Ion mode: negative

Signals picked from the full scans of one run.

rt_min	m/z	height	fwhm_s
18.84	334.800	5.1e0	5
18.85	164.896	8.1e0	4
18.86	174.881	1.5e1	3
18.86	290.792	3.0e0	4
18.87	162.984	1.4e1	4
18.87	307.849	1.6e1	3
18.87	568.726	2.0e0	5
18.88	116.923	1.1e1	3
18.88	101.942	5.1e0	7
18.88	161.928	3.0e0	4
18.89	134.867	7.1e0	3
18.91	103.919	1.3e1	6
18.91	156.897	9.1e0	5
18.92	190.928	2.6e1	13
18.93	183.016	1.5e1	6
18.93	115.920	5.1e0	8
18.93	150.911	5.1e0	4
18.94	100.932	5.1e0	5
18.95	159.894	1.0e1	4
18.96	145.927	1.4e1	6
18.96	129.874	3.0e0	4
18.97	156.884	7.3e0	3
18.97	344.858	3.0e0	7
18.98	134.863	4.1e0	3
18.98	469.781	6.6e0	4
18.98	417.791	2.0e0	4
18.99	451.774	3.0e0	5
19.00	162.982	1.6e1	7
19.00	178.976	9.1e0	3
19.01	146.938	1.9e1	28
19.02	188.938	3.0e0	6
19.03	134.983	1.0e1	6
19.03	129.883	7.8e0	4
19.03	619.993	3.0e0	4
19.03	160.891	8.5e0	3
19.03	379.787	5.1e0	4
19.03	100.938	4.1e0	5
19.04	323.899	3.0e0	5
19.05	183.016	1.6e1	5
19.05	152.900	1.1e1	6
19.06	543.696	2.0e0	3
19.07	178.980	1.2e1	5
19.07	115.918	5.1e0	4
19.07	101.934	5.1e0	2
19.07	180.907	4.1e0	3
19.07	342.779	3.0e0	3
19.08	173.875	2.1e1	12
19.08	116.927	1.5e1	6
19.08	470.774	3.0e0	4
19.08	100.923	3.0e0	4
19.09	194.910	4.1e0	3
19.09	332.766	2.0e0	4
19.09	262.856	1.6e1	6
19.09	146.892	7.6e0	4
19.12	229.022	4.4e0	6
19.12	348.781	2.0e0	4
19.13	103.917	1.0e1	6
19.14	130.944	3.0e0	6
19.14	150.912	3.0e0	3
19.15	102.951	3.0e1	8
19.16	117.933	5.0e0	4
19.17	118.994	1.3e1	3
19.17	147.891	5.1e0	4
19.17	175.877	5.1e0	5
19.18	245.815	2.0e0	5
19.19	174.885	8.1e0	3
19.20	148.915	3.0e0	6
19.20	190.928	1.8e1	6
19.20	160.891	8.1e0	4
19.21	145.929	1.2e1	2
19.22	158.891	6.9e0	6
19.22	100.931	3.0e0	4
19.23	363.789	3.0e0	4
19.24	162.982	1.6e1	5
19.24	134.866	4.1e0	4
19.25	156.892	1.0e1	4
19.25	178.978	1.5e1	13
19.25	103.920	1.3e1	17
19.25	152.905	7.1e0	8
19.25	156.896	6.1e0	6
19.26	100.923	3.0e0	4
19.27	210.944	6.6e0	4
19.27	161.891	5.1e0	8
19.27	239.899	3.0e0	5
19.30	118.996	8.4e0	8
19.33	146.894	6.7e0	9
19.33	176.847	5.1e0	5
19.33	158.894	3.0e0	5
19.33	252.863	2.0e0	5
19.35	610.649	3.0e0	4
19.36	467.767	7.1e0	2
19.36	180.901	4.1e0	4
19.36	112.981	2.0e0	3
19.36	206.971	1.9e1	20
19.36	262.856	1.1e1	6
19.37	190.927	1.9e1	3
19.37	156.894	1.0e1	4
19.37	152.895	6.1e0	4
19.38	178.977	1.1e1	6
19.38	105.938	4.1e0	4
19.39	116.928	2.3e1	11
19.42	118.991	1.1e1	4
19.42	164.895	7.7e0	5
19.42	105.935	7.1e0	3
19.43	145.935	1.0e1	3
19.43	142.890	2.0e0	5
19.44	469.783	7.1e0	4
19.45	104.930	2.0e0	4
19.46	115.925	6.1e0	3
